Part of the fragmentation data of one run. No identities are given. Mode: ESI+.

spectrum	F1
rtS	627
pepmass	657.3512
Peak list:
629.7917	606
590.4421	535
587.3469	535
586.2862	999
585.2886	845
556.2501	559
541.2226	845
540.2520	535
539.3309	547
539.2401	952
535.2812	571
524.8303	523
512.1271	511
485.2019	523
469.2009	904
459.2298	535
362.9247	595
320.8622	773
288.9236	642
265.9629	547
253.8726	618
226.9534	952

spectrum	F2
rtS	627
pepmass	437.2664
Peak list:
435.3584	677
394.0780	593
388.8536	711
379.1872	626
372.1717	694
351.1266	694
321.8595	694
320.8688	796
244.1267	626
235.0289	779
184.8903	999
163.0427	728
158.9624	813
149.0274	711
135.0053	610

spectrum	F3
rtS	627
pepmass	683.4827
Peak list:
681.4669	822
681.4240	999
680.5885	531
679.4761	734
615.8229	506
614.3412	557
605.8788	506
599.3041	493
503.8705	620
464.3525	531
448.8626	468
424.8963	506
419.8173	557
375.2220	481
365.0202	595
360.1513	557
309.0942	518
304.9765	481
294.9446	468
292.8876	582
226.9494	506
201.0138	518

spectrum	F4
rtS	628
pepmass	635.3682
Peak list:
633.4681	45
608.2979	57
607.2882	55
589.2770	48
565.3063	48
564.3029	182
563.2972	354
562.2852	292
561.2849	999
535.2653	84
534.2526	83
533.2518	89
473.2326	61
462.2308	55
461.2311	149
460.2258	99
459.2162	73
433.2317	43
430.9141	83
362.9225	78
226.9513	81
158.9625	64

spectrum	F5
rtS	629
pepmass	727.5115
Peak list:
694.8022	333
690.3772	363
679.2928	496
658.3025	999
657.5203	377
657.3686	599
657.3134	725
653.5006	370
651.8281	355
592.8189	955
524.8267	385
430.9221	599
425.1012	333
362.9304	326
324.9547	370
291.0310	437
255.2122	340
252.8735	555
216.9176	392
184.8900	400
158.9613	681
135.0839	340

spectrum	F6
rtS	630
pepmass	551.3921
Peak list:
549.8766	585
549.2422	571
549.2095	699
548.6082	557
548.3515	571
548.3373	642
528.9881	742
523.0871	656
509.5591	571
493.2518	571
485.3554	999
336.7610	885
299.3179	571
298.3651	599
289.2281	656
286.9550	571
270.3127	585
265.9694	599
239.1807	542
226.9485	870
218.0945	599
129.9894	542

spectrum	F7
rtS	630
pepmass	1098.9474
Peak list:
1053.2256	92
1005.7151	103
821.5483	90
657.3217	96
599.2784	92
579.2777	226
578.2800	459
577.2804	999
570.9175	98
550.2866	121
523.6025	151
522.5918	293
522.5320	126
420.9066	90
362.9243	86
348.2689	92
325.1127	101
311.0214	105
294.9481	84
226.9525	126
158.9601	113
129.9894	100

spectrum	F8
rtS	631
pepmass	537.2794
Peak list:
535.4365	304
535.3199	999
504.3571	236
489.8175	197
453.7892	356
421.2901	244
409.3316	617
401.9356	236
336.9333	442
334.8063	189
318.7823	189
308.9121	210
284.3341	240
281.0596	236
273.7981	193
265.9635	874
226.9494	292
202.0984	223
200.9497	214
189.1284	253
133.1068	261
107.0822	189

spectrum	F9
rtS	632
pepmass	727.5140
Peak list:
725.5099	631
724.4877	704
705.0306	515
685.4546	809
684.0809	631
658.4542	463
592.8544	557
535.2670	484
524.8467	547
524.8185	820
432.2904	536
424.4818	494
338.9040	610
334.2968	600
320.8682	999
310.1794	515
295.1905	505
281.1764	463
250.8851	536
227.9626	610
226.9526	778
148.9690	484

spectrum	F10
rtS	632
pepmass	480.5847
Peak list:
478.2829	557
474.7948	371
465.5271	398
455.2844	451
448.7778	442
442.2973	477
441.2960	999
439.2815	380
428.4466	539
391.2696	442
345.9011	336
299.1520	424
283.0376	407
270.3154	742
254.2875	336
242.2984	362
228.2755	424
226.9570	354
212.0680	354
210.1165	407
200.1284	336
135.1183	354

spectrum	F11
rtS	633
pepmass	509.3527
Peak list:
507.7966	314
507.4330	261
507.3281	999
506.9516	212
471.1079	261
463.3776	192
416.7925	184
381.3166	188
371.1571	237
327.2107	273
287.1432	208
284.2952	204
270.3107	208
254.2844	184
231.1036	204
214.0489	192
207.1819	184
188.0651	184
186.1245	212
158.9673	204
142.0540	208
109.0908	200

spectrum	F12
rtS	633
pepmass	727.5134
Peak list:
724.4340	506
723.2365	655
704.9927	540
693.3804	551
685.4275	816
467.2743	540
457.8653	632
401.9412	540
394.7489	678
389.8500	506
371.1658	540
365.0954	517
318.8671	517
317.2064	506
284.9187	540
272.1572	494
264.9313	586
252.8823	528
226.9522	839
217.0433	540
184.8914	506
158.9606	999

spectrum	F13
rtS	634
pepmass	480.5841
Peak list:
478.7576	999
477.2331	377
463.3661	339
445.3029	433
441.2973	886
439.2852	754
439.1517	330
415.0235	330
410.7981	405
409.2307	462
407.2206	330
366.1686	386
311.1682	490
306.9181	339
284.7980	377
270.1716	349
267.1450	339
256.3002	358
255.2914	358
254.2877	641
228.2760	716
199.8415	339

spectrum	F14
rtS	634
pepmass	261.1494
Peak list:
259.2842	333
259.2234	372
259.1242	681
259.1167	310
259.1040	511
259.0770	999
219.1003	356
180.9435	294
128.9500	364

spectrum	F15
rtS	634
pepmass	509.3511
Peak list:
507.8039	249
507.5300	136
507.4459	206
507.3223	999
506.9787	162
506.7746	133
477.7611	142
475.3069	136
466.3392	142
463.3746	298
442.2957	162
441.3269	171
441.2929	246
373.1737	136
341.1971	136
263.1983	139
256.2635	177
234.9676	133
226.9597	153
158.9591	142
127.1105	174
102.0927	133

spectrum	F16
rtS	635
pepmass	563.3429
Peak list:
561.3902	271
561.2853	758
536.3050	544
536.2743	416
535.2749	999
534.2587	343
520.2852	225
507.2740	398
507.2329	168
462.2364	204
461.2348	511
448.2640	176
448.2206	255
447.2199	643
436.2538	212
435.2549	468
434.2425	352
433.2351	209
433.2001	210
430.9150	603
362.9249	544
226.9516	459

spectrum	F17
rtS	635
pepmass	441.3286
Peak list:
439.2368	713
438.2393	999
423.2562	920
401.3588	650
400.3390	555
399.2289	618
329.1680	650
327.8336	666
318.1639	618
315.1718	587
315.1400	634
306.8900	603
289.1766	587
280.2658	555
275.1063	555
226.9512	730
214.1158	713
188.8764	634
186.9888	555

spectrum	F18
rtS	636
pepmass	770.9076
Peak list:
634.8771	220
566.8922	178
564.8324	106
522.6102	127
515.9380	122
500.9523	124
499.9196	106
498.9028	227
481.2596	101
430.9136	506
409.3754	122
401.9650	110
362.9217	213
325.0617	115
294.9337	134
248.2066	110
227.9601	98
226.9488	999
200.9626	103
158.9626	560
135.1160	131
104.0603	131

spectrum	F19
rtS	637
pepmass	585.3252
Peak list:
583.4085	468
583.3245	388
583.2763	999
582.8893	539
582.4095	388
566.4996	476
554.3682	404
538.2320	484
537.5767	349
517.2538	388
514.2643	341
513.3376	500
498.2034	357
399.2207	349
352.8429	373
352.8130	349
342.2081	420
226.9530	658
217.1897	349
213.0426	404
184.8855	341
175.9488	365

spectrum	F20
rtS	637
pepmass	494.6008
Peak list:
492.5471	325
492.4061	561
492.1814	171
491.2870	280
489.8137	187
471.7991	175
454.3165	183
427.3020	183
424.0956	166
410.4427	244
381.2891	171
362.9425	187
329.9879	183
319.8056	175
288.9261	211
271.2466	378
270.2417	999
243.2842	175
243.1135	166
226.9494	837
226.2200	219
190.1666	227

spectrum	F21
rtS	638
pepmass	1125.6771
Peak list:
565.3065	125
564.3035	351
563.3021	999
562.2927	92
226.9506	76

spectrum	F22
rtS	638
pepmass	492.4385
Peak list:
490.5062	148
490.3458	145
490.3146	182
489.8078	188
489.3302	178
471.7899	148
465.2700	131
429.4072	178
411.1533	135
409.1826	158
383.2155	151
293.0848	145
271.2468	700
270.2862	182
270.2420	999
264.9316	135
227.0232	138
226.9452	145
213.1534	155
205.1906	178
158.9649	145
157.0864	131

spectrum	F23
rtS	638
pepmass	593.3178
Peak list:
591.4042	268
590.6396	297
589.3733	320
565.2652	331
550.2891	462
549.2852	325
525.2786	508
524.8409	548
505.2561	485
504.2467	611
503.2451	999
477.2178	343
435.2575	302
375.1985	280
319.9200	291
252.8820	291
236.9667	297
217.1021	302
216.9245	257
191.1780	268
173.0771	788
126.0672	257

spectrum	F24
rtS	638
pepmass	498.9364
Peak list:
497.3320	88
497.2351	124
495.5664	116
463.7775	83
455.7775	81
440.2827	76
440.1741	78
439.2269	76
436.2669	90
432.8448	83
388.8406	81
375.1291	81
362.9238	228
285.1071	74
265.9679	95
252.8777	112
227.9488	121
226.9517	999
197.9754	78
158.9619	292
90.9769	85
53.0575	81

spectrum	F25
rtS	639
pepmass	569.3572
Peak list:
567.3944	294
566.6107	254
566.3900	283
566.3109	907
565.3095	370
545.9727	260
525.3370	289
502.3702	277
478.2311	271
467.1949	323
444.1113	265
443.8975	242
436.2378	254
430.9068	548
429.8609	260
362.9277	594
337.1700	242
294.9344	375
277.1998	248
226.9514	999
173.0970	271
158.9669	387

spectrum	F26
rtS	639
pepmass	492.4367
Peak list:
490.3918	173
490.3471	155
490.3086	325
477.4745	170
472.4311	155
463.2679	177
460.7359	155
449.2000	151
364.3663	162
352.7988	148
335.0503	220
326.3047	148
315.8226	213
298.2755	177
288.9244	209
271.2556	317
270.2422	999
268.2945	159
257.1868	180
242.2902	166
242.2129	166
157.9906	151

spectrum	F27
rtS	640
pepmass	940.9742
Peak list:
702.8523	63
615.2495	60
591.9899	41
525.5972	55
524.6026	184
523.6686	57
523.6000	791
522.5972	999
498.8993	42
401.2319	53
398.2640	41
381.4531	41
362.9279	46
361.1525	42
268.9696	43
265.9635	71
247.0390	43
226.9515	205
158.9613	60

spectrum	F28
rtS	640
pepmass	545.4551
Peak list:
512.3519	622
510.3540	560
497.3876	487
481.2583	938
409.3398	500
403.2353	524
336.9324	609
315.1546	767
314.3321	585
264.2067	682
243.9338	682
226.9603	597
205.1992	999
200.9798	512
191.0983	573
184.8835	512
172.1193	695
166.0904	573
158.9640	560
130.1595	536
129.9870	512
129.0518	585

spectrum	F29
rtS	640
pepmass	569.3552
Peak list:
567.4333	171
567.4148	256
566.8974	153
566.6265	156
566.3165	302
550.4128	178
524.3298	156
433.2217	156
432.9369	164
430.9169	341
408.3822	149
362.9279	718
362.8599	156
306.2494	156
295.9808	192
295.9363	160
294.9376	377
265.9619	171
226.9506	999
174.0382	164
158.9655	171
129.9900	178

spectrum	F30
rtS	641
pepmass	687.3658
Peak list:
685.4335	593
685.3790	275
684.4308	686
683.4344	999
644.2864	415
643.2879	495
642.2800	948
641.2825	224
628.2991	224
600.2626	267
560.2674	309
559.2636	300
543.2335	347
542.2293	559
528.2081	322
527.2071	500
510.2066	254
509.1904	381
362.9414	229
271.0805	834
205.0910	300
155.0728	267

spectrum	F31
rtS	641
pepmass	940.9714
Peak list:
525.6029	45
524.6038	134
523.7568	42
523.6792	46
523.5992	506
522.5973	999
226.9495	64

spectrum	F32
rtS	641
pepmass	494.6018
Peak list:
492.5472	336
492.4050	594
492.2594	201
479.2327	149
475.2682	186
465.7811	149
430.9014	149
427.2783	149
381.7944	168
333.2353	157
308.8002	153
298.2686	175
282.8137	164
274.7966	164
270.2459	292
256.2559	171
243.2971	204
242.2616	197
226.9508	999
158.9600	142
140.0690	186
139.0722	182

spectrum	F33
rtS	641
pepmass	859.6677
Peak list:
443.3101	45
442.3000	225
441.2971	999

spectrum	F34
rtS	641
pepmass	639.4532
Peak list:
637.4762	260
606.8824	260
602.3667	292
569.3140	541
468.3657	243
462.2021	254
441.3029	281
437.9811	260
422.8108	265
362.9354	265
301.9017	237
295.9808	304
283.2579	453
282.3153	281
266.9631	425
255.2248	364
227.9476	403
226.9548	999
226.9243	287
215.0810	281
129.9848	287
107.9695	304

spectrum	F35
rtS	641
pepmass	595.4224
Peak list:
593.2747	351
592.6582	331
592.3434	365
553.5358	338
553.4454	531
526.2889	324
525.2838	999
510.2821	324
480.7760	338
429.3126	338
420.8858	400
401.9816	407
397.1846	317
390.8295	317
362.9320	434
320.8618	517
277.9293	358
275.1596	338
265.2362	372
226.9491	545
189.0819	641
158.9650	661

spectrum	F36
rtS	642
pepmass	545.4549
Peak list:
543.3553	488
543.1265	432
542.4450	443
514.2859	454
504.3437	443
503.2271	420
500.8062	568
487.3824	454
474.8389	500
441.3036	681
435.2868	454
408.0043	511
388.6728	613
377.1515	556
347.1814	443
345.9135	568
333.1663	432
209.0452	443
200.9487	772
190.0819	466
184.8808	420
130.1550	999

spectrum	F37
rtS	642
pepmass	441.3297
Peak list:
439.2432	747
438.2353	999
437.2649	330
419.4947	299
403.4469	472
377.3445	425
373.2622	378
352.3988	338
343.1369	386
341.2008	370
315.1559	299
308.8910	378
306.9147	354
282.3286	393
271.1505	417
262.8789	330
260.8889	511
259.2106	425
239.1249	315
226.9515	354
133.0884	417
118.8867	307

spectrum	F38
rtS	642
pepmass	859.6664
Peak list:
443.3029	80
442.3013	442
441.2965	999
226.9517	46

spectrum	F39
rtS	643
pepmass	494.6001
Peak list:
492.7982	323
492.5513	453
463.2877	445
411.1976	345
397.1328	316
362.9280	331
331.1823	352
310.8455	331
290.9425	309
281.1696	316
270.3156	352
270.2437	352
266.2806	352
253.0391	309
252.8714	331
243.0922	316
242.2875	582
227.1311	316
226.9520	999
170.1487	359
158.9647	359
129.0494	381

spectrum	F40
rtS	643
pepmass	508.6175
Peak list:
506.5265	184
506.4638	133
505.4209	133
455.2551	128
453.7746	221
443.2994	119
442.2941	386
441.3000	999
437.2399	122
371.1743	125
307.9649	148
302.9951	139
262.9059	139
262.8789	122
256.3051	119
256.2645	281
244.1171	150
242.3048	167
229.1870	148
218.9207	139
155.0727	162
116.1065	148

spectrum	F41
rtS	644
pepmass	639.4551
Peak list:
637.4414	646
637.3789	587
636.4626	717
574.3542	540
569.3138	658
553.3103	823
488.8677	599
483.2567	529
446.8240	564
441.2849	611
363.9367	670
312.2993	811
310.3157	740
301.1826	658
300.9720	599
285.0598	517
284.2809	517
227.9563	576
226.9514	999
162.0631	564
158.9648	552
137.0589	529

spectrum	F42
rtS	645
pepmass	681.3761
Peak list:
679.5388	259
679.4645	264
679.3422	312
678.4962	442
677.4803	245
616.8295	279
594.2828	360
593.2741	999
575.2512	336
550.2844	303
549.2850	701
510.5962	288
362.9264	264
346.7881	283
261.1491	254
227.2029	254
215.1245	274
207.9704	254
183.9969	240
161.0969	279
158.9599	283
156.8345	322

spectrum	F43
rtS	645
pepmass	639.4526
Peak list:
636.5144	383
636.4647	411
636.4094	541
577.7261	402
570.3314	756
569.3123	999
559.4214	953
535.9479	476
492.3629	411
435.8469	402
405.3353	486
369.2401	411
362.9183	439
342.1496	448
312.3065	420
245.1720	597
220.9272	439
218.9236	392
210.1137	607
163.1466	392
158.9630	924
139.0744	373

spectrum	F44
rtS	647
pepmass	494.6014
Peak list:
492.5501	679
492.3023	601
491.4178	414
476.5404	375
472.3705	398
471.7858	343
453.7771	546
453.3658	484
452.4789	328
447.1698	343
437.2634	406
430.9054	328
362.9255	710
361.0203	390
310.8283	406
296.8134	343
288.9269	484
226.9531	999
207.0964	445
201.0391	382
164.9615	468
158.9616	671

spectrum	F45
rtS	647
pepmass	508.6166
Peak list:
506.5228	129
506.4644	138
505.3141	176
501.9382	173
471.8001	148
442.3015	427
441.2964	999
437.2359	182
395.1808	138
375.2991	151
371.1550	145
363.2658	138
306.8929	129
282.3255	135
262.8598	160
256.3006	157
256.2634	126
244.1267	166
226.9574	138
155.0729	160
139.8995	157
110.0909	141

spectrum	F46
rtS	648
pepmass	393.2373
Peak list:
391.3218	562
346.7948	469
328.1444	562
317.0796	593
316.1696	718
284.9261	765
226.9557	546
211.1480	827
195.1218	656
194.9996	546
189.0794	702
158.9650	578
149.0250	999

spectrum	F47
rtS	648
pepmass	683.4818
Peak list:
681.3274	999
679.4886	262
636.2803	310
595.4815	267
593.2808	849
572.7687	256
504.2458	262
503.2353	422
477.1880	267
430.9060	251
419.2142	235
413.3477	299
408.3022	321
338.1977	235
320.8644	449
311.2934	272
283.2726	262
263.1324	304
242.9242	256
241.1790	294
226.9459	769
163.0682	235

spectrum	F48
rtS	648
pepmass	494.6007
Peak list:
492.5507	597
491.3089	506
463.8125	337
457.2620	311
455.3010	273
446.8503	305
429.2759	279
424.8882	273
420.8904	279
409.1953	273
362.9252	759
361.2436	266
341.1756	344
289.7902	324
288.2374	299
268.3143	337
252.8781	253
231.2010	318
227.1254	253
226.9497	999
158.9652	876
135.1163	259

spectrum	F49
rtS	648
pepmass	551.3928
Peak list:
549.3195	562
548.3613	986
516.9614	587
509.5637	649
508.5379	974
482.4927	674
481.2651	999
478.2841	624
408.0208	637
381.1427	550
352.2500	774
283.1689	587
216.1126	574
213.8922	562
197.9701	899
177.1683	799
158.9802	587
155.0879	687
136.1197	761
131.1627	537
129.9849	587
104.9842	649

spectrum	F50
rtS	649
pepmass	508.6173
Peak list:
493.3138	190
471.8004	227
459.2769	180
444.7791	176
443.3037	250
442.2986	749
441.2961	999
440.9391	194
439.1490	227
373.9744	190
349.2166	208
348.3396	194
345.2565	208
327.1984	268
315.1797	194
312.7962	199
306.8913	291
305.9713	171
304.9707	291
270.3236	176
158.9663	476
155.0656	204

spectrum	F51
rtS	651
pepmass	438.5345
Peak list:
436.4865	666
436.3575	777
419.3813	777
417.2976	906
406.7196	703
399.1506	648
396.2815	703
371.1636	777
364.1389	999
341.1022	777
323.2749	648
321.8740	740
315.1560	592
271.1445	962
268.8851	906
262.8310	703
237.1540	851
217.1201	814
184.8892	851
129.9895	888

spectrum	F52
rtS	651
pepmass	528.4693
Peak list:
526.3553	191
526.2930	368
525.8215	195
525.6130	932
525.2863	999
524.6121	174
461.3604	199
458.9487	195
391.8929	182
391.8653	174
357.8441	199
320.8787	237
307.1035	191
294.9380	174
289.1876	203
271.1674	203
232.1369	199
226.9519	428
211.1452	186
158.9624	182
108.0792	199
94.0623	199

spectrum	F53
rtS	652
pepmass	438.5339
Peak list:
436.1936	431
435.2123	999
429.9687	400
421.3230	421
418.1147	568
410.1376	484
404.2431	421
399.0191	463
390.2517	431
371.0516	526
361.2737	452
357.3548	400
321.8524	473
315.1593	883
279.2646	442
254.8977	505
226.9515	410
215.0753	515
214.2490	515
213.0694	452
192.9874	484
45.0639	400

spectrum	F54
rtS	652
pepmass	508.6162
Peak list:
506.3280	121
490.5684	146
475.3163	143
469.3225	163
460.2324	115
443.0808	135
442.2973	222
441.3485	157
441.2994	999
441.2105	157
437.1906	146
380.0905	115
354.8202	121
316.1659	115
286.0557	123
284.2947	137
271.2852	132
271.1541	123
257.2682	140
256.3007	157
231.8004	115
226.9542	118

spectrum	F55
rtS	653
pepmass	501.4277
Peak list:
499.8006	78
475.3943	76
470.2541	83
457.2703	84
441.2945	113
437.2349	257
433.2179	69
430.9160	89
363.9265	72
362.9271	198
320.8609	137
270.9805	73
265.9661	67
231.0224	89
227.9538	153
226.9511	999
221.1318	83
188.1065	91
184.8874	69
175.0154	147
158.9621	260
100.8581	70

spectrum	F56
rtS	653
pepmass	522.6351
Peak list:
455.3049	278
441.2985	276
270.3166	999

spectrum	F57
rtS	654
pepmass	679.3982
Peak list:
677.4906	933
677.4099	394
676.4828	379
676.1982	343
636.5307	387
613.3436	795
607.3143	336
587.2621	540
562.3156	336
560.2631	379
559.2711	999
549.2761	423
511.2760	336
320.8580	525
315.1688	343
310.8808	372
309.1990	336
304.9832	408
298.9219	387
258.1085	365
226.9505	890
158.9654	387

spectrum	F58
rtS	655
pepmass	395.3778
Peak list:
393.3000	42
393.2099	999
381.1846	76
374.9748	47
357.1473	83
290.1894	52
279.0846	46
260.9466	72
233.1744	46
231.0826	52
187.1168	42
158.9975	55
158.9673	42
135.1184	66

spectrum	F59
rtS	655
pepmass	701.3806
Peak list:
663.3747	108
658.3074	131
657.3016	219
656.2952	249
566.8962	129
556.2395	110
555.2283	174
541.2187	110
510.2007	147
509.1902	129
498.8961	168
431.9142	120
430.9131	999
362.9244	311
359.8826	110
294.9403	198
227.9504	174
226.9498	901
226.9151	116
226.8282	112
211.8972	131
158.9659	443

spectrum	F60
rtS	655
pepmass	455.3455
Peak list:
453.4805	524
453.3528	283
453.2049	235
452.4808	999
441.3227	214
435.0954	278
419.7676	203
414.2576	224
413.2630	235
405.2273	203
395.1604	230
388.8568	208
328.3168	283
307.8879	235
275.9686	262
249.9234	198
231.0826	219
229.2320	230
185.8885	203
184.8852	379
175.0133	214
159.1581	230

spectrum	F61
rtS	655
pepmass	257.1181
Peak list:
255.1949	509
255.1171	659
197.1362	697
190.9716	999
190.0872	754
189.0462	678
173.0995	811
163.9635	904
133.0933	584

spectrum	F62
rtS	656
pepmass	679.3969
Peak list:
677.4814	692
677.4156	490
661.4695	745
653.7745	482
613.3403	692
609.0999	456
559.2642	631
473.2288	438
331.9539	438
311.9866	438
306.1342	447
272.1212	412
265.9580	657
255.2882	490
241.1075	412
226.9497	999
200.9485	561
177.1123	429
158.9624	666
156.9890	412
133.1021	420
111.0386	438

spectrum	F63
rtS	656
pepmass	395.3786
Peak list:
393.3019	45
393.2092	999
393.0389	49
392.9285	74
374.9630	49
350.1758	59
323.1631	63
303.1681	62
226.9557	83
196.1121	53
173.0785	76
158.9748	55
103.0398	62
64.0415	63
55.9870	65

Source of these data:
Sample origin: Cyanobacteria
Acquired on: maXis
Preparation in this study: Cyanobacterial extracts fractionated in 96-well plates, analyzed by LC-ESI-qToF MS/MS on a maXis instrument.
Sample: method: LC-ESI-qToF MS/MS, maXis
Project: Cyanobacteria
Accession: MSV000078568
